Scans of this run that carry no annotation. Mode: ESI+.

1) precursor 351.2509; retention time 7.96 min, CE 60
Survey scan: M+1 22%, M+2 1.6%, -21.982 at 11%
Product m/z    Intensity
-----------------------------
51.5621        8
52.8333        7
65.1906        8
69.6292        7
83.1370        8
92.3020        10
92.3072        9
94.6543        7
95.6909        7
144.4332       7
144.6987       7
153.3017       9
156.6499       8
162.9454       7
165.0363       8
168.4739       7
217.3779       8
351.2498       100

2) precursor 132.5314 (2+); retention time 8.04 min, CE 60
Product m/z    Intensity
-----------------------------
59.9311        8
88.0049        13
88.5067        6
89.0026        100
89.5038        6
97.0101        14
97.5124        7
98.0078        94
98.5088        8
99.0063        6
100.5105       39
107.0131       9
109.5157       14
115.9645       15
117.9599       74
118.9679       23
135.9703       25
140.9756       6

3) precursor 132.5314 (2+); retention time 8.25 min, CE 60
Product m/z    Intensity
-----------------------------
59.9311        8
88.0049        16
89.0026        100
89.5037        7
90.0011        7
97.0101        14
97.5124        7
98.0079        92
98.5089        6
99.0064        6
100.5105       47
107.0130       8
109.5157       14
112.0182       6
115.9645       15
117.9599       72
118.9678       25
135.9702       24

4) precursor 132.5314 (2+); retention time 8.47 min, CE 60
Product m/z    Intensity
-----------------------------
59.9311        9
88.0050        13
88.5037        6
89.0026        100
89.5037        8
90.0012        8
97.0101        13
97.5122        7
98.0078        90
99.0065        7
100.5105       43
107.0130       8
109.5157       14
112.0182       7
115.9645       13
117.9599       70
118.9678       25
135.9702       24

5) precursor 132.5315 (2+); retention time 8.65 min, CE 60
Product m/z    Intensity
-----------------------------
59.9312        8
88.0049        15
88.5066        7
89.0026        100
89.5039        6
90.0011        7
97.0101        15
97.5123        7
98.0078        96
100.5105       43
107.0130       9
109.5157       13
112.0182       7
115.9645       16
117.9599       85
118.9679       27
135.9702       27
140.9757       6

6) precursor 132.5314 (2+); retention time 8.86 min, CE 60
Product m/z    Intensity
-----------------------------
59.9311        9
88.0049        13
89.0026        87
90.0013        6
97.0101        15
97.5122        9
98.0078        100
98.5087        8
99.0063        6
100.5105       33
107.0129       11
109.5157       12
115.9645       14
117.9599       71
118.9678       23
119.9575       6
135.9702       23
140.9758       5

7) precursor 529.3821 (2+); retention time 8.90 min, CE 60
Product m/z    Intensity
-----------------------------
87.0448        38
89.0603        100
92.3065        8
100.3348       6
109.8729       5
110.4958       5
121.9150       6
133.0860       44
136.4121       6
177.1118       11
203.3446       6
520.8691       7
545.0778       6
656.6747       5

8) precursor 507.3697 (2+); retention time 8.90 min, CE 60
Product m/z    Intensity
-----------------------------
71.0864        15
73.0293        24
73.0656        2
85.1017        9
87.0447        10
89.0604        100
92.3027        9
97.1018        3
102.0680       8
105.0702       2
133.0861       40
177.1122       12
272.7545       2
298.5931       2
417.3007       2
475.0929       3
568.9420       2
599.6061       2

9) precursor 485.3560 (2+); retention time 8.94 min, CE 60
Product m/z    Intensity
-----------------------------
71.0501        2
71.0863        24
73.0292        37
73.0655        7
80.0553        4
85.0291        2
85.1018        11
87.0445        18
89.0604        100
92.3033        8
102.0680       4
116.3452       2
124.0804       2
133.0860       48
137.1802       2
155.0997       2
177.1118       14
339.9973       2

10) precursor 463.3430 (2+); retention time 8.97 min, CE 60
Product m/z    Intensity
-----------------------------
67.0552        3
71.0864        24
73.0293        32
73.0654        7
80.0551        9
85.1021        11
87.0448        17
89.0604        100
92.3011        2
92.3065        3
102.0679       7
107.0711       2
117.0911       3
124.0808       3
131.0709       2
133.0861       48
177.1121       18
447.3484       2

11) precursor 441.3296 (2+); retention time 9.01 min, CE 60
Product m/z    Intensity
-----------------------------
67.0551        8
69.0707        14
71.0863        15
73.0293        24
81.0705        12
85.1020        8
87.0447        13
89.0604        67
91.0548        7
93.0704        9
95.0862        17
98.9848        100
105.0705       9
107.0862       9
119.0858       9
133.0860       30
155.0105       43
177.1122       10

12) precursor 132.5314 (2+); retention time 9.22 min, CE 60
Product m/z    Intensity
-----------------------------
59.9311        9
88.0049        16
89.0026        100
89.5036        7
90.0012        7
97.0101        12
97.5122        8
98.0078        92
98.5090        7
99.0063        7
100.5105       40
107.0129       8
109.5156       13
112.0183       6
115.9644       15
117.9598       74
118.9678       24
135.9702       23

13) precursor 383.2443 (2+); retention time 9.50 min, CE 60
Product m/z    Intensity
-----------------------------
55.0552        35
67.0551        100
69.0707        23
79.0550        30
81.0706        74
91.0549        24
93.0704        18
95.0861        40
105.0704       11
109.1016       11
116.9848       30
128.9847       10
131.0004       35
140.9846       35
143.0003       19
154.9999       10
157.0157       16
166.9849       14

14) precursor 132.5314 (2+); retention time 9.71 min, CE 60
Product m/z    Intensity
-----------------------------
59.9311        8
88.0049        14
88.5067        7
89.0026        100
89.5039        8
90.0013        7
97.0101        14
97.5122        8
98.0078        97
98.5090        7
100.5105       42
107.0130       9
109.5157       12
112.0183       6
115.9644       16
117.9599       83
118.9678       26
135.9702       24

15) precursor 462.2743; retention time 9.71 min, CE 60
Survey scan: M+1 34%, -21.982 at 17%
Product m/z    Intensity
-----------------------------
52.0299        3
59.0500        11
107.0858       5
122.0346       6
146.0965       10
151.1763       5
172.0503       5
200.2368       10
200.8381       4
313.2137       100
337.1892       5
462.2754       76

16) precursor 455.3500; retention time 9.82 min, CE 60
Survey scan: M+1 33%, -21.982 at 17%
Product m/z    Intensity
-----------------------------
59.0499        2
81.0706        5
91.0549        4
93.0708        3
95.0501        2
95.0861        3
107.0858       3
109.1011       3
119.0862       3
177.1934       2
398.8120       2
455.3499       100

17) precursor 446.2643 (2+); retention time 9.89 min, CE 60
Product m/z    Intensity
-----------------------------
87.0447        44
91.0543        8
92.3064        10
106.0656       8
118.0652       9
130.0649       8
131.0728       7
132.0809       8
145.0886       8
146.0965       100
165.0700       7
180.1277       52
180.6292       8
203.1306       9
204.1381       19
232.1513       27
319.2164       39
423.2625       8

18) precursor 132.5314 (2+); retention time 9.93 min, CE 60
Product m/z    Intensity
-----------------------------
59.9311        9
88.0049        14
88.5066        8
89.0026        100
90.0012        6
97.0101        12
97.5122        7
98.0078        90
98.5089        7
99.0062        5
100.5105       29
107.0129       9
109.5157       11
112.0184       5
115.9645       14
117.9599       69
118.9678       22
135.9702       22

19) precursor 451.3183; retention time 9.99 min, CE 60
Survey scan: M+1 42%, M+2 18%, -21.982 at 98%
Product m/z    Intensity
-----------------------------
81.0705        13
87.9189        12
89.0605        12
124.8308       11
128.1610       11
143.1758       13
261.0587       13
451.3171       100

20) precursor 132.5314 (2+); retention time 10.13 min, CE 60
Product m/z    Intensity
-----------------------------
59.9311        9
88.0049        13
88.5067        7
89.0026        91
90.0013        6
97.0101        12
97.5125        6
98.0078        100
98.5086        8
99.0065        8
100.5105       37
107.0131       10
109.5156       15
115.9645       15
117.9599       78
118.9679       23
135.9702       25
140.9755       6

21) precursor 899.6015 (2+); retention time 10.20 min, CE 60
Product m/z    Intensity
-----------------------------
152.0200       1
167.0312       1
189.6472       1
223.6326       1
227.9962       1
342.3571       1
352.7364       1
463.3560       7
507.3827       2
508.3796       2
607.3978       100
608.4007       29
610.2841       2
648.4218       9
650.4256       2
689.7269       2
834.9983       2
889.5266       2

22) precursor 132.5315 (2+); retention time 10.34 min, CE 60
Product m/z    Intensity
-----------------------------
59.9311        8
88.0049        10
88.5067        5
89.0026        93
89.5035        6
97.0101        16
97.5125        6
98.0078        100
98.5090        6
99.0065        7
100.5105       34
107.0129       10
109.5156       15
115.9644       16
117.9599       81
118.9678       23
119.9574       6
135.9702       25

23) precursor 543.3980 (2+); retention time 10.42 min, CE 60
Product m/z    Intensity
-----------------------------
85.1018        7
87.0449        31
89.0604        100
92.3057        10
107.2009       7
113.4033       7
119.8072       8
124.9432       6
127.1690       7
133.0859       52
146.0960       8
147.0229       6
170.5827       9
190.9061       7
418.1463       9
451.5921       10
640.1241       7
684.8496       7

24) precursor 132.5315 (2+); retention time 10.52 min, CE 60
Product m/z    Intensity
-----------------------------
59.9312        7
88.0050        12
88.5067        5
89.0027        89
90.0014        7
97.0102        17
97.5124        8
98.0079        100
98.5087        6
99.0064        5
100.5106       35
107.0130       8
109.5157       12
115.9645       15
117.9599       70
118.9678       21
135.9703       22
140.9758       5

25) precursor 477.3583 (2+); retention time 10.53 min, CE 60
Product m/z    Intensity
-----------------------------
69.0707        2
71.0864        20
73.0292        31
73.0656        6
80.0551        3
81.0706        3
85.1018        14
87.0445        12
89.0604        100
90.0635        2
92.3031        2
102.0680       7
117.0907       2
124.0810       4
133.0862       39
146.0952       3
177.1118       11
676.7343       2

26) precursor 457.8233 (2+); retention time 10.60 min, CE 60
Product m/z    Intensity
-----------------------------
67.0552        10
69.0708        14
71.0862        30
79.0550        10
81.0705        25
85.1020        12
89.0603        100
91.0547        12
92.3027        19
95.0860        13
109.1014       12
133.0861       27
525.2918       28
569.3168       44
613.3398       24
701.3872       12
721.5045       13
766.5353       9

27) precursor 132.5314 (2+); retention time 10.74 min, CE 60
Product m/z    Intensity
-----------------------------
59.9311        7
88.0050        14
89.0026        91
89.5037        7
90.0013        4
97.0101        15
97.5122        9
98.0078        100
98.5090        8
99.0063        7
100.5105       34
107.0130       12
109.5157       13
115.9644       15
117.9599       81
118.9679       22
135.9701       21
140.9755       5

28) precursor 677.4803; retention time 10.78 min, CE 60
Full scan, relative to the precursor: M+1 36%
Product m/z    Intensity
-----------------------------
59.0500        1
295.0904       2
297.0979       1
677.4797       100

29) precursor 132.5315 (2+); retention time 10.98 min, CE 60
Product m/z    Intensity
-----------------------------
59.9312        8
88.0049        16
88.5066        6
89.0026        100
89.5034        7
90.0011        6
97.0101        15
97.5124        7
98.0078        98
98.5087        7
100.5105       40
107.0129       8
109.5157       14
115.9644       15
117.9599       83
118.9679       27
135.9702       26
140.9756       6

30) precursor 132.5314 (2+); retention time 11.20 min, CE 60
Product m/z    Intensity
-----------------------------
59.9311        6
88.0048        17
88.5065        7
89.0026        83
97.0102        14
97.5121        7
98.0078        100
98.5088        8
99.0063        6
100.5105       35
107.0131       13
109.5157       13
115.9645       16
117.9599       74
118.9678       26
119.9573       7
135.9701       22
140.9757       6

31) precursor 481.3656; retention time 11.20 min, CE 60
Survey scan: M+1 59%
Product m/z    Intensity
-----------------------------
61.0592        10
104.0860       10
151.9008       12
481.3670       100

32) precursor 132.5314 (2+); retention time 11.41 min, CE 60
Product m/z    Intensity
-----------------------------
59.9311        8
88.0050        12
88.5065        7
89.0027        85
89.5041        6
97.0101        14
97.5123        6
98.0079        100
98.5089        8
100.5106       37
107.0130       12
109.5158       13
112.0182       6
115.9645       15
117.9599       78
118.9679       23
135.9703       24
140.9762       6

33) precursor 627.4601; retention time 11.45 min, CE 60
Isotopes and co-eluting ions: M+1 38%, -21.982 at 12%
Product m/z    Intensity
-----------------------------
79.0552        12
103.9684       12
185.0838       12
627.4592       100

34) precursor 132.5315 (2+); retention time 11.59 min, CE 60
Product m/z    Intensity
-----------------------------
59.9311        9
88.0050        13
88.5065        7
89.0027        100
89.5041        6
90.0013        7
97.0101        13
97.5121        9
98.0079        90
98.5086        7
99.0064        9
100.5106       39
107.0129       8
109.5157       12
115.9646       13
117.9599       75
118.9679       24
135.9703       24

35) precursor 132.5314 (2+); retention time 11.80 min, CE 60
Product m/z    Intensity
-----------------------------
59.9311        7
88.0049        15
88.5074        7
89.0026        100
90.0014        7
97.0101        13
97.5123        8
98.0078        96
98.5092        8
99.0064        8
100.5105       41
107.0130       8
109.5157       12
112.0181       6
115.9644       15
117.9599       75
118.9678       24
135.9703       23

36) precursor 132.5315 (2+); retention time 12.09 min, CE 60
Product m/z    Intensity
-----------------------------
59.9312        8
88.0049        15
88.5073        7
89.0026        100
89.5040        6
90.0012        7
97.0102        11
98.0078        96
98.5086        8
99.0066        8
100.5105       37
107.0130       10
109.5158       11
115.9645       15
117.9599       82
118.9678       23
119.9577       6
135.9702       23

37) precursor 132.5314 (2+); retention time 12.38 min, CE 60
Product m/z    Intensity
-----------------------------
59.9311        8
88.0049        14
88.5073        7
89.0026        100
89.5033        6
90.0012        7
97.0102        13
98.0078        98
98.5088        8
99.0064        8
100.5105       41
107.0129       9
109.5158       13
115.9645       17
117.9599       78
118.9678       24
135.9702       24
140.9755       6

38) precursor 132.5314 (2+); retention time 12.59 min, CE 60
Product m/z    Intensity
-----------------------------
59.9311        9
88.0049        12
89.0026        100
89.5035        6
90.0013        7
97.0101        13
97.5122        6
98.0079        95
98.5090        6
99.0064        8
99.5129        6
100.5105       42
107.0131       9
109.5157       12
115.9645       15
117.9599       71
118.9678       21
135.9703       24

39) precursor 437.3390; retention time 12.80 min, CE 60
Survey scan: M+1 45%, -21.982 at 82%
Product m/z    Intensity
-----------------------------
115.9755       2
189.0898       2
252.2528       2
437.3383       100

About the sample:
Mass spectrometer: Thermo Q Exactive Orbitrap
Run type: pooled QC
This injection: chromatography: Reversed phase; ACQUITY UPLC HSS T3 (100 x 2.1mm, 1.8um); material: Feces; duration: 2 weeks
Dataset: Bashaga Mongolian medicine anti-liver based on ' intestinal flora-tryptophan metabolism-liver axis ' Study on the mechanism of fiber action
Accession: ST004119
